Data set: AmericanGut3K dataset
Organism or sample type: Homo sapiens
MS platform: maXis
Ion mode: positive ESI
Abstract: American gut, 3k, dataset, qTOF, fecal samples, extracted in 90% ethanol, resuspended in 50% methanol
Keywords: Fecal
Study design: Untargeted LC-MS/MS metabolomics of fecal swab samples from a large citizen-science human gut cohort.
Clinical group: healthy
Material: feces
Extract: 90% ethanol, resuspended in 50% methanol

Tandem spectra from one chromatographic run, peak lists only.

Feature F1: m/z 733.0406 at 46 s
major, over 25%: m/z 622.027; 377.018; 644.005; 131.003; 386.029; 602.027; 641.001; 623.031
minor, up to 25%: m/z 557.946; 540.016; 247.016; 327.996; 411.462; 447.881

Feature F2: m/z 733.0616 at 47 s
major, over 25%: m/z 622.026; 644.016; 149.012; 377.016; 641.006
minor, up to 25%: m/z 131.003; 167.021; 373.964; 477.985; 355.021; 288.980; 641.495; 397.024; 506.937

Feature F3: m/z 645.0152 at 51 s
major, over 25%: m/z 645.017; 643.242; 464.461; 332.985; 553.029; 558.365
minor, up to 25%: m/z 257.029; 483.521; 188.062; 349.023; 467.930; 468.903; 298.002; 523.469

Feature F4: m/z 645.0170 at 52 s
major, over 25%: m/z 645.020; 643.244; 382.923; 485.868; 420.966; 231.074; 553.895; 201.046; 188.981; 424.988; 434.391; 453.976; 289.065; 564.379

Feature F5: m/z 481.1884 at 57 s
major, over 25%: m/z 481.186
minor, up to 25%: m/z 116.078; 458.804; 268.984; 173.033; 342.935; 479.237; 357.098; 158.044; 221.025; 387.043; 387.245; 405.376; 313.201

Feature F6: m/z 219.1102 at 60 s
major, over 25%: m/z 217.103; 195.015; 181.112; 101.987; 148.036; 86.096; 95.062; 174.106; 196.942
minor, up to 25%: m/z 141.914; 202.105; 160.069; 176.932; 196.921

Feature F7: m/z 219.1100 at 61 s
major, over 25%: m/z 219.109; 217.109; 131.008
minor, up to 25%: m/z 90.013; 111.119; 162.008; 174.055; 169.001; 194.945; 179.089; 202.106; 95.058; 84.959; 124.076

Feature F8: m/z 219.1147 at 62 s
major, over 25%: m/z 217.106; 149.012; 149.044; 182.911; 195.022; 202.051; 202.113; 168.045; 177.005; 183.970; 193.061; 90.056; 203.127; 135.037

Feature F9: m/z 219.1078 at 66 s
major, over 25%: m/z 219.108; 217.111; 131.003; 202.113; 195.012; 114.034
minor, up to 25%: m/z 109.987; 149.017

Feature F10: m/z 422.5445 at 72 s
major, over 25%: m/z 377.019; 149.011; 376.700; 131.001; 131.089; 148.986; 331.210; 377.157; 212.917; 223.052; 403.193; 305.024; 376.752; 378.011

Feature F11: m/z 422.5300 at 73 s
major, over 25%: m/z 377.017; 131.002; 167.021; 149.013; 376.023; 397.029; 245.956; 114.091; 271.929; 352.057
minor, up to 25%: m/z 334.923; 328.904; 394.860; 246.147

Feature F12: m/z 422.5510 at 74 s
major, over 25%: m/z 149.011; 377.024; 290.098; 130.997; 283.915; 397.025; 265.951; 339.203; 386.020; 300.888; 394.988; 190.070; 229.918; 331.933

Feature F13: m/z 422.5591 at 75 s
major, over 25%: m/z 149.013; 377.018; 93.054; 131.000; 318.741; 231.065; 285.039; 198.068; 247.932; 221.941; 246.004; 294.052; 241.990
minor, up to 25%: m/z 373.797

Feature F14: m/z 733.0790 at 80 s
major, over 25%: m/z 622.029; 149.012; 644.009; 602.016; 167.023
minor, up to 25%: m/z 377.023; 641.004; 112.991; 126.136; 582.006; 349.000; 637.566; 426.951; 623.029

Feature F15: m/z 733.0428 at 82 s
major, over 25%: m/z 622.028; 644.014; 377.017
minor, up to 25%: m/z 386.020; 149.008; 645.018; 623.036; 602.030; 539.999; 562.010; 167.018; 388.032; 492.795; 423.038

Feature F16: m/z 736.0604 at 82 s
major, over 25%: m/z 622.028; 644.011
minor, up to 25%: m/z 377.027; 131.001; 386.027; 602.030; 540.000; 623.021; 500.002; 455.986; 149.011; 310.290; 619.095; 393.985

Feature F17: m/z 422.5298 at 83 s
major, over 25%: m/z 377.018; 393.965; 131.000; 149.013; 371.962; 397.030; 287.959; 226.978; 249.937; 229.236; 386.020
minor, up to 25%: m/z 222.110; 133.006; 378.018

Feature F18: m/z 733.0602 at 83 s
major, over 25%: m/z 622.024; 377.021; 149.012; 644.022
minor, up to 25%: m/z 130.999; 623.026; 582.012; 621.978; 269.947; 385.465; 622.603; 596.133; 208.052; 602.021

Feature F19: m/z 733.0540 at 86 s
major, over 25%: m/z 622.028; 644.010; 377.017; 149.008
minor, up to 25%: m/z 623.034; 115.036; 602.024; 348.747; 641.014; 641.488; 185.031; 401.039; 131.002; 644.981

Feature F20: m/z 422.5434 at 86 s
major, over 25%: m/z 377.019; 131.000; 149.008; 252.935; 397.039; 385.473; 393.982; 112.990; 288.934; 204.975; 218.903; 127.042; 369.984; 254.924

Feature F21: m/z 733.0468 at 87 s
major, over 25%: m/z 622.030; 644.009; 377.020
minor, up to 25%: m/z 623.030; 149.012; 602.034; 540.002; 423.042; 642.025; 130.998; 558.019; 640.996; 206.972; 326.942

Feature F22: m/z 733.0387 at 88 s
major, over 25%: m/z 622.030; 644.010; 377.014; 641.010
minor, up to 25%: m/z 149.011; 540.000; 602.023; 650.520; 697.995; 641.507; 540.041; 558.039; 96.872; 112.992

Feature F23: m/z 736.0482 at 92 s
major, over 25%: m/z 622.024; 377.015; 644.004; 149.014
minor, up to 25%: m/z 167.018; 131.004; 130.979; 602.012; 623.028; 645.004; 344.663; 416.677; 115.036; 333.951

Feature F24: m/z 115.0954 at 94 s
major, over 25%: m/z 93.021; 115.095; 97.054

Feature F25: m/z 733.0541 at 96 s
major, over 25%: m/z 622.027; 377.016; 644.015
minor, up to 25%: m/z 115.036; 149.012; 131.001; 641.010; 379.009; 338.380; 623.033; 594.405; 397.037; 376.404; 602.021

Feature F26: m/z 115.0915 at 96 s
major, over 25%: m/z 115.095; 90.949
minor, up to 25%: m/z 110.976

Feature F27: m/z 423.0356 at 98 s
major, over 25%: m/z 149.012; 308.017; 287.948; 373.964; 381.099; 161.073; 112.986; 421.161; 329.956; 395.971; 186.092; 371.964; 283.912; 307.976

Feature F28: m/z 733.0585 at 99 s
major, over 25%: m/z 622.026; 131.002; 644.011; 149.011; 377.023
minor, up to 25%: m/z 602.019; 540.006; 623.042; 645.020; 386.028; 393.969; 426.509; 245.938; 502.732

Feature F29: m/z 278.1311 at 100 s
major, over 25%: m/z 259.115; 136.072
minor, up to 25%: m/z 251.077; 191.000; 101.023; 85.030; 260.120; 247.829; 116.072; 262.101; 274.919; 101.986; 171.944; 101.079

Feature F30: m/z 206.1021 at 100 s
major, over 25%: m/z 188.071; 146.060
minor, up to 25%: m/z 144.087; 132.081; 189.069; 181.948; 115.006; 135.944; 159.069; 143.073; 164.994; 197.055; 159.094; 170.061

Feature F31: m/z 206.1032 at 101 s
major, over 25%: m/z 188.069; 146.061
minor, up to 25%: m/z 143.074; 144.077; 189.082; 159.088; 147.063; 118.063; 202.985; 130.064; 167.029; 142.065; 171.062; 117.055

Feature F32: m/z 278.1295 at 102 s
major, over 25%: m/z 259.114; 136.074; 116.069; 155.982
minor, up to 25%: m/z 175.083; 259.888; 278.126; 181.040; 255.008; 262.110; 95.060; 197.001; 169.104; 260.124

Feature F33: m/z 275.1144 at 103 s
major, over 25%: m/z 275.113; 259.114; 247.117; 85.098; 258.185; 183.995; 213.965; 257.143; 246.994; 257.103
minor, up to 25%: m/z 138.101; 220.961

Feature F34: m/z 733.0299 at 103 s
major, over 25%: m/z 622.031; 377.017; 644.020; 149.013; 602.015
minor, up to 25%: m/z 540.009; 542.007; 641.015; 558.016; 247.931; 623.033; 377.070; 644.109; 413.975

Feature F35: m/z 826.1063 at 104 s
major, over 25%: m/z 622.022; 205.100
minor, up to 25%: m/z 623.036; 188.069; 586.940; 751.025; 274.802; 243.933; 308.877; 314.097; 606.694; 693.439; 721.016; 602.878

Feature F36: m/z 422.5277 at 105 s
major, over 25%: m/z 149.014; 167.026; 377.010; 131.003; 145.048; 384.946; 108.079; 349.950; 376.447; 386.016; 266.104; 397.021; 273.036; 379.198

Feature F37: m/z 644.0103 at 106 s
major, over 25%: m/z 644.011
minor, up to 25%: m/z 149.009; 499.965; 641.501; 191.079; 477.016; 531.011; 441.849; 464.919; 303.162; 522.184; 538.884; 596.988; 440.947

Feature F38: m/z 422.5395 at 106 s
major, over 25%: m/z 167.025; 149.012; 397.031; 130.999; 82.972; 314.061; 171.015; 321.114; 265.055; 311.947
minor, up to 25%: m/z 291.940; 242.025; 86.978; 347.061

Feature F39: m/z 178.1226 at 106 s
major, over 25%: m/z 178.124
minor, up to 25%: m/z 119.050; 167.018; 168.031; 131.003; 163.032; 114.939; 165.990; 149.013

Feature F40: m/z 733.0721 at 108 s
major, over 25%: m/z 622.031; 644.012; 377.018
minor, up to 25%: m/z 130.999; 697.998; 377.263; 641.530; 623.021; 348.013; 167.022; 587.437; 393.984; 601.983; 518.971

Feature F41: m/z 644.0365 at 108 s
major, over 25%: m/z 380.050; 641.497; 626.092; 402.423; 506.653; 457.939; 455.978; 393.974; 587.039; 160.994; 206.096; 541.118; 572.017; 576.888

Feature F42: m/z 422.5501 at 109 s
major, over 25%: m/z 377.022; 149.009; 130.997; 225.930; 370.147; 247.989
minor, up to 25%: m/z 227.028; 249.926; 375.879; 403.122; 145.070; 337.117; 323.210; 181.071

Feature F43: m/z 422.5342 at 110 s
major, over 25%: m/z 131.001; 377.017; 267.951; 149.012; 245.934; 167.022; 308.989; 339.219; 257.088; 275.108; 100.993; 170.000; 340.039; 343.107

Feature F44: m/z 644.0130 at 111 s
major, over 25%: m/z 644.012
minor, up to 25%: m/z 497.548; 567.566; 155.011; 319.896; 454.885; 503.119; 470.762; 527.034; 245.962; 432.962; 531.181; 347.156; 641.008

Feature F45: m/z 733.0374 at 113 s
major, over 25%: m/z 622.025; 377.016
minor, up to 25%: m/z 643.996; 379.016; 566.087; 276.107; 376.982; 697.992; 131.002; 641.983; 376.746; 640.934; 378.019; 167.022

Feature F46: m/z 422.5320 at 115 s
major, over 25%: m/z 377.022; 167.018; 131.003; 245.936; 386.024; 381.971; 210.926; 149.016; 243.942; 183.090; 285.044
minor, up to 25%: m/z 269.937; 331.929; 405.182

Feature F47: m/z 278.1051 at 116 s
major, over 25%: m/z 276.118
minor, up to 25%: m/z 259.110; 217.105; 149.012; 144.081; 81.068; 275.108; 207.057; 260.112; 174.009; 202.089; 219.075; 243.219; 252.076

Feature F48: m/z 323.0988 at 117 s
major, over 25%: m/z 277.096; 295.105
minor, up to 25%: m/z 278.101; 207.055; 251.082; 246.994; 185.031; 233.078; 119.083; 133.059; 209.004; 252.068; 119.003; 201.047

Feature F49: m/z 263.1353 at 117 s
major, over 25%: m/z 261.131; 263.135

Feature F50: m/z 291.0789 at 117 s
major, over 25%: m/z 289.090; 291.082
minor, up to 25%: m/z 221.067; 231.080; 249.045; 133.019; 268.060; 272.109; 263.039; 84.078; 229.012; 245.132; 128.001; 228.210

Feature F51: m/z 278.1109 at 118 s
major, over 25%: m/z 276.114
minor, up to 25%: m/z 275.109; 259.119; 217.106; 221.008; 239.097; 268.132; 237.900; 201.060; 203.052; 87.040; 216.930; 203.938; 218.106

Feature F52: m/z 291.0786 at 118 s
major, over 25%: m/z 289.088
minor, up to 25%: m/z 221.070; 133.018; 222.019; 249.042; 289.057; 105.071; 163.034; 281.128; 160.078; 219.064; 232.092; 265.084; 289.169

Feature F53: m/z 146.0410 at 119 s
major, over 25%: m/z 146.041; 126.043; 133.032
minor, up to 25%: m/z 104.029; 120.030; 125.016; 138.031; 129.032; 117.037; 86.060; 125.038; 112.111; 142.955; 119.000

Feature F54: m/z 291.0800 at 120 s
major, over 25%: m/z 289.092; 291.079
minor, up to 25%: m/z 205.022; 231.080; 109.026; 81.071; 84.081; 221.064; 226.061; 237.990; 273.127; 274.140; 128.061; 220.066

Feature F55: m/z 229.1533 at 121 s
major, over 25%: m/z 116.069; 229.155; 86.095
minor, up to 25%: m/z 142.981; 209.913; 152.067; 179.003; 167.020; 105.070; 227.132; 117.075; 135.942; 145.929; 110.061

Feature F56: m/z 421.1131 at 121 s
major, over 25%: m/z 421.110
minor, up to 25%: m/z 149.012; 167.025; 131.006; 340.868; 155.073; 411.330; 377.043; 418.833; 304.151; 131.086; 203.996; 401.072; 267.981

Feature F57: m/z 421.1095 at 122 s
major, over 25%: m/z 421.111
minor, up to 25%: m/z 149.015; 385.706; 151.034; 267.937; 237.076; 263.085; 189.022; 312.091; 377.016; 130.999; 347.003; 370.003; 179.050

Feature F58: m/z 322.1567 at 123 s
major, over 25%: m/z 303.141; 322.154
minor, up to 25%: m/z 304.142; 304.111; 87.040; 233.072; 110.060; 231.096; 286.107; 302.919; 303.021; 224.946; 193.000; 317.113

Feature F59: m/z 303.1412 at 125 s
major, over 25%: m/z 303.142
minor, up to 25%: m/z 158.115; 159.047; 149.009; 238.875; 260.980; 295.147; 143.070; 179.086; 280.034; 281.024; 192.006; 301.138; 127.072

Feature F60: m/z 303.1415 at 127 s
major, over 25%: m/z 303.142
minor, up to 25%: m/z 186.152; 266.103; 143.087; 214.941; 189.056; 256.109; 158.123; 301.131; 120.079; 242.086; 273.094; 143.024; 157.058
